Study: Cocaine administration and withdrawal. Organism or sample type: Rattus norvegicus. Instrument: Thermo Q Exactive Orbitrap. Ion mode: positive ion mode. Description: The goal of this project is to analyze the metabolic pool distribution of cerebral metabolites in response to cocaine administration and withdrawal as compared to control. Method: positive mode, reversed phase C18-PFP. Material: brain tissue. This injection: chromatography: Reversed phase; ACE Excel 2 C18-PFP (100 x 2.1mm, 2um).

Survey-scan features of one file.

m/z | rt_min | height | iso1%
566.1 | 0.55 | 4.2e4 | -
444.3 | 0.55 | 3.9e4 | -
587.9 | 0.55 | 3.7e4 | -
488.3 | 0.55 | 3.6e4 | -
537.2 | 0.55 | 3.5e4 | -
333.8 | 0.55 | 3.4e4 | -
601.2 | 0.55 | 3.4e4 | -
521.1 | 0.55 | 3.4e4 | -
286.7 | 0.55 | 3.2e4 | -
555.8 | 0.55 | 3.2e4 | -
545.2 | 0.55 | 3.1e4 | -
452.8 | 0.55 | 3.1e4 | -
437.7 | 0.55 | 3.0e4 | -
685.9 | 0.55 | 3.0e4 | -
86.3 | 0.55 | 3.0e4 | -
287.8 | 0.55 | 3.0e4 | -
487.1 | 0.55 | 3.0e4 | -
698.9 | 0.55 | 2.9e4 | -
381.6 | 0.55 | 2.9e4 | -
400.2 | 0.56 | 8.7e4 | -
265.2 | 0.56 | 7.9e4 | -
248.8 | 0.56 | 7.6e4 | -
177.0 | 0.56 | 6.9e4 | -
237.0 | 0.56 | 5.8e4 | -
254.7 | 0.56 | 5.3e4 | -
423.4 | 0.56 | 4.3e4 | -
530.2 | 0.56 | 3.9e4 | 48
256.1 | 0.56 | 3.9e4 | -
230.9 | 0.56 | 3.9e4 | -
637.5 | 0.56 | 3.6e4 | -
548.1 | 0.56 | 3.4e4 | -
520.4 | 0.56 | 3.1e4 | -
655.0 | 0.56 | 3.1e4 | -
516.9 | 0.56 | 2.8e4 | -
480.5 | 0.56 | 2.8e4 | -
307.6 | 0.56 | 2.7e4 | -
194.8 | 0.56 | 1.1e5 | -
438.4 | 0.56 | 6.6e4 | 41
306.6 | 0.56 | 4.6e4 | -
544.7 | 0.56 | 3.7e4 | -
519.4 | 0.56 | 3.3e4 | -
528.0 | 0.56 | 3.2e4 | -
513.8 | 0.56 | 3.2e4 | -
485.9 | 0.56 | 3.0e4 | -
112.3 | 0.56 | 3.0e4 | -
498.3 | 0.56 | 2.9e4 | -
559.9 | 0.56 | 2.9e4 | -
457.1 | 0.56 | 2.8e4 | -
550.5 | 0.56 | 2.7e4 | -
301.0 | 0.57 | 7.0e4 | -
413.1 | 0.57 | 5.1e4 | -
414.4 | 0.57 | 5.1e4 | -
464.9 | 0.57 | 3.0e4 | -
371.9 | 0.57 | 3.0e4 | -
215.2 | 0.58 | 9.1e4 | -
201.1 | 0.58 | 2.9e4 | -
168.3 | 0.59 | 9.1e4 | -
307.0 | 0.59 | 3.3e4 | -
321.0 | 0.59 | 3.1e4 | -
504.9 | 0.59 | 3.0e4 | -
298.2 | 0.59 | 3.0e4 | -
740.8 | 0.59 | 3.0e4 | -
373.0 | 0.59 | 2.9e4 | -
592.4 | 0.59 | 2.9e4 | -
582.0 | 0.59 | 2.9e4 | -
724.7 | 0.59 | 4.4e4 | -
708.7 | 0.59 | 4.0e4 | -
458.9 | 0.59 | 4.0e4 | -
81.2 | 0.59 | 3.9e4 | -
776.7 | 0.59 | 3.7e4 | -
389.0 | 0.59 | 3.3e4 | -
496.1 | 0.59 | 3.1e4 | -
753.0 | 0.59 | 2.8e4 | 74
801.4 | 0.59 | 2.7e4 | -
488.8 | 0.59 | 2.7e4 | -
646.8 | 0.60 | 8.1e4 | 59
780.1 | 0.60 | 3.0e4 | -
744.0 | 0.60 | 3.0e4 | -
627.4 | 0.60 | 3.0e4 | -
941.5 | 0.60 | 2.7e4 | -
662.7 | 0.60 | 8.2e4 | 51
931.2 | 0.60 | 4.4e4 | 49
766.3 | 0.60 | 4.3e4 | -
716.0 | 0.60 | 4.1e4 | -
614.5 | 0.60 | 4.0e4 | -
467.9 | 0.60 | 4.0e4 | -
848.5 | 0.60 | 3.7e4 | 84
636.0 | 0.60 | 3.3e4 | -
953.6 | 0.60 | 3.3e4 | 60
586.8 | 0.60 | 3.1e4 | -
444.8 | 0.60 | 3.1e4 | -
773.9 | 0.60 | 3.1e4 | -
559.0 | 0.60 | 2.9e4 | -
900.9 | 0.60 | 2.9e4 | -
478.8 | 0.61 | 1.0e5 | 25
243.0 | 0.61 | 9.7e4 | -
442.8 | 0.61 | 9.7e4 | -
594.7 | 0.61 | 9.1e4 | -
526.8 | 0.61 | 8.2e4 | -
85.1 | 0.61 | 8.2e4 | -
374.9 | 0.61 | 7.6e4 | -
678.6 | 0.61 | 7.4e4 | 40
223.0 | 0.61 | 7.3e4 | -
109.1 | 0.61 | 6.1e4 | -
159.1 | 0.61 | 6.0e4 | -
546.7 | 0.61 | 5.8e4 | -
814.5 | 0.61 | 5.7e4 | -
394.9 | 0.61 | 5.3e4 | -
646.2 | 0.61 | 5.0e4 | -
746.6 | 0.61 | 4.8e4 | -
462.8 | 0.61 | 4.7e4 | -
512.8 | 0.61 | 4.6e4 | -
568.0 | 0.61 | 4.6e4 | -
703.7 | 0.61 | 4.4e4 | -
428.7 | 0.61 | 4.1e4 | -
626.5 | 0.61 | 4.1e4 | -
344.8 | 0.61 | 3.9e4 | -
850.7 | 0.61 | 3.7e4 | 78
874.4 | 0.61 | 3.7e4 | -
260.9 | 0.61 | 3.7e4 | -
755.8 | 0.61 | 3.7e4 | -
598.6 | 0.61 | 3.5e4 | -
832.8 | 0.61 | 3.5e4 | -
927.7 | 0.61 | 3.5e4 | -
494.1 | 0.61 | 3.4e4 | -
716.6 | 0.61 | 3.4e4 | -
655.8 | 0.61 | 3.4e4 | -
855.5 | 0.61 | 3.3e4 | -
707.7 | 0.61 | 3.3e4 | -
548.8 | 0.61 | 3.1e4 | -
689.9 | 0.61 | 3.0e4 | -
734.8 | 0.61 | 2.9e4 | 61
951.5 | 0.61 | 2.7e4 | -
410.8 | 0.62 | 1.1e5 | -
562.8 | 0.62 | 1.1e5 | -
171.0 | 0.62 | 9.3e4 | -
714.6 | 0.62 | 8.9e4 | -
193.0 | 0.62 | 8.1e4 | -
630.6 | 0.62 | 7.8e4 | -
798.5 | 0.62 | 7.6e4 | -
730.4 | 0.62 | 7.0e4 | -
519.8 | 0.62 | 7.0e4 | -
610.4 | 0.62 | 6.9e4 | -
310.9 | 0.62 | 6.7e4 | -
496.8 | 0.62 | 6.1e4 | -
596.9 | 0.62 | 5.9e4 | -
587.7 | 0.62 | 5.8e4 | -
619.7 | 0.62 | 5.8e4 | 54
732.8 | 0.62 | 5.6e4 | 41
657.0 | 0.62 | 5.3e4 | -
698.6 | 0.62 | 5.1e4 | -
870.9 | 0.62 | 5.0e4 | 76
451.9 | 0.62 | 4.9e4 | -
368.0 | 0.62 | 4.9e4 | -
621.6 | 0.62 | 4.9e4 | -
764.7 | 0.62 | 4.8e4 | -
528.7 | 0.62 | 4.8e4 | -
97.2 | 0.62 | 4.7e4 | -
564.6 | 0.62 | 4.6e4 | -
748.6 | 0.62 | 4.6e4 | -
80.3 | 0.62 | 4.4e4 | -
672.0 | 0.62 | 4.2e4 | -
925.7 | 0.62 | 4.2e4 | -
200.2 | 0.62 | 4.2e4 | -
589.3 | 0.62 | 4.1e4 | -
966.1 | 0.62 | 4.1e4 | 61
677.8 | 0.62 | 4.1e4 | -
935.5 | 0.62 | 4.0e4 | -
924.8 | 0.62 | 4.0e4 | -
435.8 | 0.62 | 3.8e4 | -
807.7 | 0.62 | 3.7e4 | -
864.8 | 0.62 | 3.7e4 | -
480.8 | 0.62 | 3.7e4 | -
997.2 | 0.62 | 3.7e4 | -
593.8 | 0.62 | 3.6e4 | -
591.4 | 0.62 | 3.6e4 | -
865.9 | 0.62 | 3.5e4 | -
638.5 | 0.62 | 3.4e4 | -
605.8 | 0.62 | 3.3e4 | -
757.7 | 0.62 | 3.3e4 | -
756.9 | 0.62 | 3.3e4 | -
625.2 | 0.62 | 3.3e4 | -
874.7 | 0.62 | 3.3e4 | -
671.0 | 0.62 | 3.2e4 | -
569.5 | 0.62 | 3.0e4 | -
227.2 | 0.62 | 3.0e4 | -
897.1 | 0.62 | 3.0e4 | -
541.1 | 0.62 | 2.9e4 | -
903.0 | 0.62 | 2.9e4 | -
582.5 | 0.62 | 2.9e4 | -
763.8 | 0.62 | 2.9e4 | -
770.6 | 0.62 | 2.9e4 | -
886.1 | 0.62 | 2.7e4 | -
189.2 | 0.62 | 1.1e5 | -
232.1 | 0.62 | 1.0e5 | -
296.9 | 0.62 | 9.4e4 | -
535.9 | 0.62 | 7.9e4 | 55
603.8 | 0.62 | 7.5e4 | 56
975.5 | 0.62 | 7.1e4 | 60
943.2 | 0.62 | 6.4e4 | 49
